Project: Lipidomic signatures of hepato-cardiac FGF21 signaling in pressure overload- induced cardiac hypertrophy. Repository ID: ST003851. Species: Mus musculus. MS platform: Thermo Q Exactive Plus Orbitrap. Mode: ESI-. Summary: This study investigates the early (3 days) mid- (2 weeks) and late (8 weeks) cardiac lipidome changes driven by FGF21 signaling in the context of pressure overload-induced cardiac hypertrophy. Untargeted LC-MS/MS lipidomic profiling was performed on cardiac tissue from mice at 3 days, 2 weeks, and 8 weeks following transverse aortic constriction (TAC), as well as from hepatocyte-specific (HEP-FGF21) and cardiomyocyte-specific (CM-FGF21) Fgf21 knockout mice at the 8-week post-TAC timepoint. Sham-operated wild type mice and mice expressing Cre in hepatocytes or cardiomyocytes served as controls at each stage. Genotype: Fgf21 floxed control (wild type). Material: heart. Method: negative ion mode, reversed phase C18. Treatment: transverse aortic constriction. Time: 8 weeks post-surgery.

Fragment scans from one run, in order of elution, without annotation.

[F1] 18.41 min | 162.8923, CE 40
61.9869 : 4%
68.9942 : 2%
79.9558 : 2%
91.0175 : 2%
92.9943 : 20%
116.9195 : 6%
118.9914 : 3%
142.9918 : 9%
145.8896 : 7%
162.8926 : 100%

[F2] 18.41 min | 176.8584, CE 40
92.9943 : 15%
113.0007 : 4%
116.9945 : 1%
128.9946 : 2%
141.8672 : 2%
156.9908 : 1%
159.8840 : 12%
160.8915 : 5%
162.0421 : 1%
176.8580 : 100%

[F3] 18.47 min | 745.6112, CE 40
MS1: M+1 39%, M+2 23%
54.0797 : 27%
61.9869 : 100%
115.0291 : 29%
127.0439 : 28%
270.8266 : 29%
699.6020 : 69%

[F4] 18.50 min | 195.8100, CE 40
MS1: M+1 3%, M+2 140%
61.9868 : 10%
158.8461 : 3%
160.8412 : 100%
195.8104 : 39%

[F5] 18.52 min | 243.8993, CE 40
61.9868 : 100%
115.9193 : 9%
119.9223 : 2%
159.8929 : 13%
197.9058 : 22%
200.0906 : 3%
200.8513 : 2%
243.8998 : 16%

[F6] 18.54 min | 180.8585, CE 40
68.9941 : 2%
79.9558 : 5%
92.9927 : 1%
132.9891 : 1%
136.9822 : 1%
140.9948 : 1%
161.0013 : 1%
163.8873 : 2%
164.8945 : 1%
180.8583 : 100%

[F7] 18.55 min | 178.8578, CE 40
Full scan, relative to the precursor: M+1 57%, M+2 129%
90.9970 : 1%
92.9942 : 5%
111.0041 : 1%
116.9192 : 2%
130.9915 : 3%
158.9868 : 1%
159.0053 : 1%
161.8848 : 12%
162.8925 : 6%
178.8577 : 100%

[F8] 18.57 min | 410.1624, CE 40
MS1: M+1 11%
52.9879 : 2%
61.9868 : 14%
183.0112 : 27%
197.0269 : 5%
198.0338 : 2%
290.0819 : 3%
315.2292 : 3%
325.1847 : 100%
396.8651 : 2%
410.1653 : 12%

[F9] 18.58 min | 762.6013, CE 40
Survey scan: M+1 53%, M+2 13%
61.9868 : 100%

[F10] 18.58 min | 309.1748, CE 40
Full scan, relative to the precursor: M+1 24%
79.9557 : 10%
96.9587 : 97%
118.9228 : 5%
122.9746 : 5%
204.9895 : 10%
224.9955 : 5%
240.9906 : 5%
268.9833 : 5%
288.9922 : 7%
309.1777 : 100%

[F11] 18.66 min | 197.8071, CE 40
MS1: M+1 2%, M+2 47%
61.9868 : 13%
160.8412 : 38%
162.8382 : 100%
197.8074 : 48%

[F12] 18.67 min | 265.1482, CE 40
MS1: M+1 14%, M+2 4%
79.9560 : 3%
96.9587 : 100%
216.9891 : 3%
244.9853 : 3%
265.1480 : 81%

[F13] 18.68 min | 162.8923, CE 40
61.9869 : 5%
68.9942 : 2%
79.9558 : 3%
91.0176 : 3%
92.9943 : 23%
116.9196 : 7%
118.9914 : 4%
142.9918 : 12%
145.8897 : 7%
162.8926 : 100%

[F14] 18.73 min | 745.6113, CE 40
61.9867 : 100%
77.8903 : 22%
265.9395 : 24%
319.7017 : 25%
439.8510 : 25%
699.6060 : 57%

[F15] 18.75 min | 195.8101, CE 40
61.9868 : 8%
160.8412 : 100%
195.8104 : 32%

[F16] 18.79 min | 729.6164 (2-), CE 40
111.4231 : 28%
173.7984 : 34%
205.2686 : 31%
325.1833 : 35%
362.0623 : 32%
435.1013 : 31%
683.6115 : 100%
726.8011 : 39%
979.8685 : 41%

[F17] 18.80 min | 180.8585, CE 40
68.9942 : 1%
79.9558 : 7%
104.9943 : 1%
132.9896 : 1%
136.9825 : 1%
140.9949 : 1%
161.0009 : 1%
163.8866 : 3%
164.8947 : 2%
180.8584 : 100%

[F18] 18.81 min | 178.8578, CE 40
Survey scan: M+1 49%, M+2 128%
92.9942 : 5%
111.0034 : 1%
116.9201 : 1%
118.9927 : 1%
130.9917 : 3%
138.9986 : 2%
159.0051 : 2%
161.8848 : 11%
162.8924 : 8%
178.8577 : 100%

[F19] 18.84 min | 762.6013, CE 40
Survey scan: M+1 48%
61.9868 : 100%

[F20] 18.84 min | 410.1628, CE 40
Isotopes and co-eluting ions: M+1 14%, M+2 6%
61.9869 : 13%
183.0114 : 32%
197.0283 : 6%
325.1848 : 100%
410.1650 : 6%

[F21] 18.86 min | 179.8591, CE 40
135.0551 : 3%
136.0755 : 2%
179.8584 : 100%

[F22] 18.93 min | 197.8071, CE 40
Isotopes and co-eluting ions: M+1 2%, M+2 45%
61.9869 : 7%
160.8411 : 36%
162.8382 : 100%
197.8074 : 46%

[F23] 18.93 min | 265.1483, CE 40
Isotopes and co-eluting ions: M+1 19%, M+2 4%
74.0230 : 2%
79.9557 : 3%
96.9587 : 100%
204.9910 : 2%
216.9889 : 4%
244.9848 : 4%
265.1479 : 84%

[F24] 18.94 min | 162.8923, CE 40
61.9869 : 4%
68.9941 : 2%
79.9559 : 3%
92.9943 : 21%
94.9924 : 3%
116.9196 : 3%
118.9914 : 3%
142.9917 : 11%
145.8900 : 6%
162.8926 : 100%

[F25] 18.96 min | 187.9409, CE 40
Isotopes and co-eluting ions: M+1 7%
58.0283 : 10%
83.0487 : 3%
99.9244 : 76%
115.9194 : 35%
116.9272 : 19%
142.8903 : 3%
143.8979 : 98%
144.8967 : 7%
159.8929 : 100%
160.8921 : 5%

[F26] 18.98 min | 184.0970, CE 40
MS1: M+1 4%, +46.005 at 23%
83.0488 : 36%
86.0233 : 100%
97.0643 : 19%
99.9242 : 8%
122.0965 : 15%
123.0801 : 21%
140.8989 : 73%
156.8937 : 67%
167.0706 : 46%
184.0972 : 63%

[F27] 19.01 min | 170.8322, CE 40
82.9925 : 19%
92.9943 : 66%
101.0029 : 14%
102.9985 : 22%
104.9943 : 100%
120.9891 : 20%
130.9935 : 21%
142.9912 : 35%
151.0000 : 31%
170.8326 : 75%

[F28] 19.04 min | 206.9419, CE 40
92.9943 : 6%
116.9945 : 7%
118.9919 : 9%
143.0490 : 5%
148.8995 : 4%
162.9822 : 10%
164.8946 : 100%
166.9929 : 6%
186.9991 : 7%
206.9422 : 14%

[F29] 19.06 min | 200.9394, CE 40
99.9244 : 13%
101.0708 : 4%
115.9196 : 2%
130.0495 : 4%
142.8970 : 4%
158.8921 : 100%
159.8929 : 3%
180.9908 : 5%
181.0079 : 2%
200.9395 : 13%

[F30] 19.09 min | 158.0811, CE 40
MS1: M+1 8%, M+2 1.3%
58.0283 : 21%
98.0598 : 4%
100.9323 : 3%
114.0911 : 7%
115.9194 : 100%
116.0704 : 24%
116.9273 : 4%
140.0705 : 5%
141.8891 : 5%
158.0814 : 13%

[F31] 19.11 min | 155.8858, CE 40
57.9742 : 1%
58.0282 : 3%
69.9689 : 1%
84.0440 : 3%
85.0280 : 2%
86.0595 : 1%
99.9247 : 1%
123.0312 : 1%
139.8909 : 11%
155.8860 : 100%

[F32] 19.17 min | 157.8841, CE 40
58.0284 : 23%
98.0597 : 5%
99.9243 : 2%
113.9249 : 2%
114.0911 : 8%
115.9193 : 4%
116.0704 : 26%
140.0706 : 6%
141.8891 : 10%
157.8843 : 100%

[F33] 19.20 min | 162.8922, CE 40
91.0175 : 1%
92.9942 : 3%
118.9913 : 1%
119.0491 : 1%
142.9919 : 1%
145.8896 : 7%
162.8925 : 100%

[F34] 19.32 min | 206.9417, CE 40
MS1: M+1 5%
92.9944 : 4%
116.9945 : 4%
118.9918 : 7%
148.8995 : 4%
160.8853 : 4%
162.9815 : 8%
164.8947 : 100%
174.8602 : 20%
186.9987 : 5%
206.9423 : 13%

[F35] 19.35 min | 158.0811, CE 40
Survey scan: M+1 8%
58.0283 : 16%
99.9245 : 3%
114.0910 : 6%
115.9194 : 100%
116.0704 : 20%
116.9271 : 3%
140.0704 : 4%
141.8892 : 7%
142.8898 : 5%
158.0813 : 8%

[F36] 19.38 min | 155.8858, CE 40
58.0282 : 2%
79.9638 : 1%
84.0441 : 2%
85.0280 : 1%
96.0435 : 1%
139.8910 : 10%
155.8860 : 100%

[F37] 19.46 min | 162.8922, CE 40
92.9941 : 3%
118.9913 : 1%
142.9920 : 1%
145.8895 : 7%
162.8926 : 100%

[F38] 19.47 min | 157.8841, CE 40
58.0283 : 23%
68.0490 : 2%
98.0598 : 4%
112.0756 : 2%
114.0911 : 7%
115.9192 : 3%
116.0704 : 32%
140.0706 : 5%
141.8891 : 11%
157.8843 : 100%

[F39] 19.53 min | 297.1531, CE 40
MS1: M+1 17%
72.9006 : 2%
183.0114 : 53%
184.0194 : 4%
190.9920 : 2%
197.0275 : 5%
199.8508 : 4%
216.0093 : 2%
228.9888 : 2%
256.9845 : 2%
297.1530 : 100%

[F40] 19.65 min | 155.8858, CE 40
58.0284 : 2%
84.0440 : 2%
85.0788 : 1%
85.9201 : 1%
139.8909 : 10%
155.8860 : 100%

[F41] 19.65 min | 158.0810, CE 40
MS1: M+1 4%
58.0283 : 25%
98.0597 : 5%
114.0913 : 7%
115.9194 : 100%
116.0705 : 29%
116.9272 : 4%
140.0704 : 7%
141.8891 : 10%
142.8899 : 4%
158.0813 : 12%

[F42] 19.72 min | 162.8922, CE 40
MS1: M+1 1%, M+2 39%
69.0949 : 1%
69.0985 : 1%
91.0176 : 1%
92.9943 : 3%
116.9195 : 1%
118.9915 : 1%
119.0489 : 1%
142.9914 : 2%
145.8895 : 6%
162.8925 : 100%

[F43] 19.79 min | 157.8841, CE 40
58.0283 : 26%
68.0490 : 2%
98.0597 : 5%
112.0752 : 2%
114.0910 : 10%
115.9192 : 2%
116.0704 : 36%
140.0707 : 8%
141.8893 : 11%
157.8842 : 100%

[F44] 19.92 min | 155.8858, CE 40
58.0282 : 2%
83.9085 : 1%
84.0438 : 2%
139.8908 : 10%
147.8447 : 1%
155.8860 : 100%

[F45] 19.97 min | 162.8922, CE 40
69.0760 : 1%
91.0175 : 1%
92.9944 : 3%
101.9227 : 1%
116.9193 : 2%
118.9917 : 1%
121.0388 : 1%
142.9915 : 1%
145.8895 : 7%
162.8925 : 100%
